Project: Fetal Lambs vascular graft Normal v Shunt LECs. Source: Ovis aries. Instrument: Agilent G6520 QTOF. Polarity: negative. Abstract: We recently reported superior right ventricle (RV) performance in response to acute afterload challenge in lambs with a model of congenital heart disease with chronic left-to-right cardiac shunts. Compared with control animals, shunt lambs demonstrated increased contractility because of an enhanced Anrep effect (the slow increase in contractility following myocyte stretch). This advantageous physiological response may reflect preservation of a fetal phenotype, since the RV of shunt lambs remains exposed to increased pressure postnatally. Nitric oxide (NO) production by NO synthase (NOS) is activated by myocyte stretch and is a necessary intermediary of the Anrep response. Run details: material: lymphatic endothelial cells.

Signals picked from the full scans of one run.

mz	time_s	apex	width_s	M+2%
305.219	1838	1.2e3	14	-
266.154	1838	1.0e3	12	-
210.929	1838	8.6e2	49	-
218.927	1838	8.6e2	4	-
269.249	1838	8.1e2	16	-
438.856	1839	1.7e3	87	-
361.009	1839	9.4e2	49	-
208.073	1839	9.4e2	9	-
855.986	1839	8.5e2	7	-
208.932	1840	1.2e3	24	-
223.023	1841	1.0e3	32	-
218.924	1841	9.5e2	7	-
220.926	1841	8.9e2	15	-
156.947	1842	8.7e2	17	-
484.935	1842	8.7e2	8	-
476.841	1842	8.6e2	5	-
249.150	1842	8.3e2	25	-
209.003	1842	8.2e2	35	-
342.963	1842	8.2e2	20	-
160.915	1843	9.5e2	8	-
1006.031	1843	8.1e2	20	-
352.853	1844	1.3e3	65	-
339.196	1844	9.4e2	11	-
883.006	1844	9.0e2	10	-
230.984	1844	8.7e2	29	-
1036.067	1844	8.2e2	49	-
994.030	1845	1.2e3	67	-
241.215	1845	1.0e3	20	-
498.877	1845	8.9e2	23	-
247.058	1845	8.3e2	8	-
475.841	1845	8.0e2	34	-
445.184	1846	1.2e3	15	-
330.980	1846	8.0e2	30	-
173.957	1847	1.3e3	37	-
277.206	1847	1.0e3	10	-
443.254	1847	8.5e2	24	-
476.834	1847	8.3e2	5	-
412.841	1848	1.6e3	16	-
691.975	1848	1.1e3	169	-
203.000	1848	1.0e3	14	-
186.970	1848	8.6e2	44	-
310.899	1848	8.0e2	18	-
194.937	1849	1.1e3	10	-
218.927	1849	1.1e3	7	-
388.816	1849	7.9e2	23	-
165.005	1850	9.5e2	37	-
249.155	1850	9.1e2	15	-
241.219	1850	8.8e2	7	-
234.922	1851	8.1e2	16	-
284.267	1852	1.6e3	92	-
436.858	1853	1.5e3	6	-
438.860	1853	1.4e3	8	-
412.836	1853	1.3e3	17	-
339.199	1853	9.7e2	23	-
243.967	1854	1.4e3	6	-
606.003	1854	1.4e3	15	-
266.154	1854	1.1e3	15	-
323.014	1854	8.9e2	14	-
253.026	1854	8.3e2	18	-
780.021	1855	9.5e2	16	-
247.056	1856	9.1e2	12	-
194.887	1858	1.6e3	19	-
305.219	1858	1.4e3	27	-
196.877	1858	1.2e3	11	-
280.234	1858	1.0e3	8	-
181.005	1858	8.7e2	22	-
280.979	1859	1.2e3	12	-
241.218	1859	9.0e2	12	-
161.003	1859	8.5e2	102	-
276.948	1860	1.5e3	45	-
984.999	1860	1.0e3	28	-
269.246	1860	9.1e2	29	-
429.245	1860	8.4e2	18	-
339.204	1861	1.0e3	12	-
436.863	1862	1.6e3	49	-
319.230	1862	1.3e3	133	-
208.070	1862	1.2e3	38	-
247.060	1862	1.0e3	9	-
218.924	1862	9.3e2	13	-
429.239	1862	8.3e2	18	-
1008.030	1863	1.2e3	82	-
317.082	1863	8.8e2	32	-
424.839	1863	8.0e2	7	-
258.923	1864	1.3e3	18	-
202.999	1864	1.1e3	5	-
171.101	1864	1.0e3	36	-
484.941	1864	8.6e2	27	-
155.946	1864	8.2e2	45	-
194.933	1865	1.3e3	12	-
414.836	1865	9.2e2	10	-
174.958	1865	8.6e2	8	-
969.014	1865	8.4e2	7	-
297.241	1866	8.1e2	51	-
855.980	1867	1.1e3	81	-
208.935	1867	1.0e3	33	-
182.966	1867	9.7e2	9	-
187.007	1867	8.1e2	33	-
438.855	1868	1.3e3	9	-
216.924	1869	1.4e3	95	-
330.982	1869	8.0e2	42	-
